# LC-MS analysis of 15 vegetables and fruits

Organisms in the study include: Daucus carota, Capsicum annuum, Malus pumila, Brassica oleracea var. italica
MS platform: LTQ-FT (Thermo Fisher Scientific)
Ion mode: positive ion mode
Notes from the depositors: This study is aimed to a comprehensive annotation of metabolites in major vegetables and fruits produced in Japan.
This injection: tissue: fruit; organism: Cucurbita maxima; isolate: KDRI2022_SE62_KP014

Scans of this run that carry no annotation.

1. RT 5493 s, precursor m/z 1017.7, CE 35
496.4: 999; 522.3: 797; 504.4: 342;
478.5: 300; 625.4: 160; 510.4: 149;
679.3: 107; 999.3: 48; 619.9: 26

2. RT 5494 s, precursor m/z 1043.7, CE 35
522.3: 999; 504.4: 402; 536.4: 135;
705.2: 85; 646.5: 27; 795.1: 26;
575.5: 24; 913.2: 24; 859.6: 22;
621.4: 22

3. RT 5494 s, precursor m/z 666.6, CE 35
648.4: 999; 622.3: 304; 610.3: 280;
398.4: 246; 249.3: 189; 651.9: 187;
636.7: 185; 589.2: 184; 387.4: 181;
553.5: 180; 504.3: 169; 606.5: 167;
592.4: 164; 650.4: 156; 324.4: 150;
588.4: 150; 649.5: 150; 461.4: 139;
578.4: 122; 464.3: 113; 325.4: 106;
488.5: 90; 404.2: 83; 449.4: 80;
429.4: 78; 195.2: 55; 272.0: 51;
409.5: 50

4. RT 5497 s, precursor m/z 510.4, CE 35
492.5: 999; 461.2: 665; 365.4: 651;
479.9: 635; 491.5: 571; 322.5: 484;
454.4: 410; 465.4: 391; 256.3: 366;
284.5: 324; 398.1: 314; 215.1: 296;
437.4: 281; 227.0: 281; 451.3: 267;
425.1: 238; 501.6: 224; 370.5: 215;
287.1: 211; 415.0: 210; 493.1: 210;
474.9: 182; 297.2: 168; 336.9: 154

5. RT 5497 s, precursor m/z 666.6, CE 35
610.1: 999; 420.2: 647; 648.4: 618;
431.4: 448; 578.1: 447; 544.5: 408;
382.9: 407; 611.9: 396; 198.2: 382;
343.0: 335; 623.5: 326; 271.3: 316;
610.7: 307; 620.3: 267; 315.2: 261;
649.8: 249; 621.4: 237; 592.5: 225;
634.6: 225; 624.2: 209; 359.6: 199;
562.5: 191; 222.0: 182; 324.3: 182;
251.1: 176; 322.1: 175; 413.4: 175;
345.2: 170

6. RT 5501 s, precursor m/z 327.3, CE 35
310.2: 999; 282.2: 81; 250.2: 64;
228.0: 48; 214.1: 37; 142.9: 29;
144.0: 27; 292.2: 27; 170.1: 27;
155.9: 24; 249.1: 22; 226.9: 21;
297.1: 21

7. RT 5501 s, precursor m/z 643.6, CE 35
625.4: 999; 335.5: 551; 599.4: 317;
607.1: 302; 336.4: 191; 347.2: 174;
332.4: 170; 507.0: 163; 520.6: 159;
527.4: 151; 578.5: 144; 207.1: 140;
431.3: 140; 612.3: 134; 377.3: 133;
545.6: 126; 308.4: 123; 277.1: 119;
584.2: 119; 367.2: 115; 301.8: 112;
469.5: 104; 448.2: 102; 375.1: 94;
561.7: 89; 294.8: 87; 388.1: 83;
562.4: 80

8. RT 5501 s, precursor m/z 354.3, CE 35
313.2: 999; 331.0: 429; 336.2: 132;
295.1: 60; 337.2: 57; 111.0: 26

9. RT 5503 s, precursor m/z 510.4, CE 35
492.5: 999; 461.3: 674; 491.7: 263;
270.1: 245; 364.1: 206; 331.0: 190;
337.2: 184; 474.4: 158; 432.4: 158;
391.0: 154; 207.0: 142; 452.4: 136;
479.0: 134; 451.7: 126; 493.2: 124;
455.9: 119; 370.4: 118; 453.5: 118;
363.0: 112; 396.2: 111; 343.2: 94;
322.1: 81; 253.1: 80; 313.1: 55;
374.9: 47

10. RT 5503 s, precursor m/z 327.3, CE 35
310.2: 999; 214.0: 72; 250.2: 57;
282.3: 53; 228.1: 51; 292.2: 47;
155.1: 43; 128.9: 34; 144.0: 31;
297.2: 29; 170.0: 28; 130.0: 24

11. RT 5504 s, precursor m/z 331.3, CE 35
313.2: 999; 300.0: 26

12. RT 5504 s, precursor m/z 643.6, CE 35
625.4: 999; 335.4: 662; 336.4: 412;
607.7: 250; 599.1: 216; 594.2: 194;
371.0: 186; 610.4: 170; 580.5: 168;
282.3: 145; 361.5: 133; 587.2: 118;
313.9: 116; 369.9: 113; 226.9: 111;
391.1: 110; 292.3: 109; 308.4: 106;
537.1: 106; 526.8: 95; 514.7: 87;
609.4: 87; 341.4: 86; 626.3: 86;
595.4: 81; 267.9: 81; 545.3: 79;
333.2: 77

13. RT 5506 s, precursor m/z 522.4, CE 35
184.0: 999; 504.4: 608

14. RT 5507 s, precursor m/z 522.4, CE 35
506.4: 999; 184.0: 864; 185.0: 343;
186.0: 251; 331.1: 109; 313.3: 98;
505.3: 79; 496.2: 46; 464.2: 26;
477.9: 24

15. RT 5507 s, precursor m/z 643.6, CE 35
625.5: 999; 335.4: 748; 611.8: 384;
607.1: 345; 608.4: 277; 475.0: 255;
367.0: 248; 579.2: 235; 299.3: 219;
369.1: 214; 620.3: 213; 626.5: 209;
375.2: 202; 605.3: 202; 465.4: 197;
597.1: 197; 468.6: 193; 602.8: 189;
336.7: 181; 594.4: 181; 319.1: 174;
339.3: 173; 520.3: 168; 613.3: 164;
341.2: 164; 583.2: 163; 528.3: 155;
624.7: 142

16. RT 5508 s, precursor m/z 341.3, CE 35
323.2: 999; 247.2: 57; 305.3: 52;
142.9: 45; 187.1: 45; 173.0: 35;
135.0: 32; 121.0: 30; 168.9: 29;
156.9: 28; 182.9: 24; 287.3: 22

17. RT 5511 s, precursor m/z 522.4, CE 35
184.0: 999; 504.4: 637

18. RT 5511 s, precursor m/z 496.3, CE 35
478.3: 999; 184.0: 379

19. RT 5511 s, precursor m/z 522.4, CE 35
183.9: 999; 506.3: 934; 185.1: 297;
186.0: 227; 330.9: 199; 313.5: 69;
436.4: 53; 482.8: 28; 486.5: 27;
312.8: 26; 494.8: 26; 504.3: 22

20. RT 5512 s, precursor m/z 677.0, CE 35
658.4: 999; 660.0: 339; 614.3: 337;
391.3: 249; 381.3: 226; 326.3: 221;
245.0: 221; 287.3: 213; 574.5: 186;
218.1: 181; 335.4: 179; 520.8: 169;
631.4: 165; 598.9: 154; 466.3: 135;
578.6: 129; 453.0: 128; 357.1: 124;
602.5: 124; 395.4: 121; 482.1: 120;
478.6: 117; 281.2: 113; 328.2: 101;
562.6: 101; 459.4: 96; 559.6: 96;
390.4: 96

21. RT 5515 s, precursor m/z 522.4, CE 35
184.0: 999; 504.4: 596

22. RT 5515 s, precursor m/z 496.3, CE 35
478.4: 999; 184.0: 304

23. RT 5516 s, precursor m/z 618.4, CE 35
582.3: 999; 600.3: 837; 601.2: 470;
309.2: 447; 307.8: 424; 225.1: 360;
520.3: 325; 180.8: 319; 331.2: 315;
564.6: 315; 383.4: 314; 195.1: 307;
572.2: 299; 414.4: 295; 255.3: 292;
317.2: 270; 415.3: 267; 233.0: 262;
333.3: 262; 493.6: 262; 231.3: 233;
567.5: 225; 424.2: 218; 285.3: 214;
297.3: 211; 488.0: 209; 234.8: 207;
371.2: 204

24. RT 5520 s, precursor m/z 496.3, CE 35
478.3: 999; 184.0: 345

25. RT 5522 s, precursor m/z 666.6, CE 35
316.3: 999; 648.6: 943; 630.7: 741;
472.5: 567; 575.5: 566; 461.4: 550;
287.4: 505; 333.1: 415; 647.9: 401;
328.4: 381; 321.4: 373; 554.5: 353;
591.1: 333; 564.4: 301; 415.3: 292;
547.8: 284; 446.7: 274; 625.5: 271;
530.3: 262; 649.3: 258; 555.3: 235;
572.3: 225; 501.3: 220; 280.2: 212;
596.8: 203; 604.6: 195; 483.2: 195;
531.1: 176

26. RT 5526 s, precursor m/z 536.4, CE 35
518.7: 999; 517.7: 582; 462.3: 557;
227.2: 547; 255.1: 425; 189.1: 416;
492.3: 393; 436.3: 381; 500.3: 336;
284.1: 335; 505.3: 312; 388.1: 290;
519.4: 264; 418.4: 247; 257.5: 245;
521.1: 213; 306.3: 209; 211.0: 185;
460.4: 178; 279.0: 171; 196.7: 164;
425.2: 162; 265.1: 160; 374.3: 160;
486.8: 160; 442.0: 160; 503.9: 153;
269.1: 150

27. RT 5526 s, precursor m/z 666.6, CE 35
648.1: 999; 648.8: 841; 630.3: 618;
610.3: 491; 617.3: 490; 330.3: 460;
635.6: 336; 590.4: 333; 620.5: 291;
506.2: 291; 357.1: 282; 497.2: 269;
541.2: 239; 406.5: 236; 592.3: 231;
613.5: 222; 404.5: 214; 459.3: 196;
606.2: 189; 255.8: 180; 464.2: 179;
369.3: 163; 444.4: 154; 650.3: 153;
445.2: 147; 479.4: 145; 554.2: 145;
595.7: 144

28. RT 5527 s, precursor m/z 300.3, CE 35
282.2: 999; 283.1: 37; 284.1: 28;
254.1: 27; 259.0: 26; 272.2: 21

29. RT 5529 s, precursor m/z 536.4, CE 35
518.4: 999; 505.0: 555; 296.6: 281;
519.3: 264; 341.2: 232; 282.5: 199;
231.0: 192; 487.3: 183; 265.2: 180;
284.4: 145; 185.1: 140; 496.4: 139;
480.5: 130; 283.3: 119; 239.3: 107;
469.2: 106; 478.4: 101; 316.5: 100;
318.1: 97; 380.0: 87; 501.1: 83;
285.6: 79; 383.0: 73; 170.9: 69;
437.5: 69; 446.8: 66; 412.5: 66;
357.3: 65

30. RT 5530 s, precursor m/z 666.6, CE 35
648.2: 999; 610.1: 988; 649.1: 558;
599.3: 412; 569.7: 274; 394.5: 261;
454.2: 253; 597.2: 253; 490.1: 232;
635.3: 231; 480.4: 208; 617.4: 164;
553.4: 158; 288.7: 145; 342.1: 137;
506.2: 128; 328.2: 120; 449.1: 120;
375.1: 120; 520.3: 116; 628.3: 111;
554.3: 104; 390.3: 103; 559.3: 99;
606.6: 99; 607.7: 95; 631.4: 91;
565.9: 91
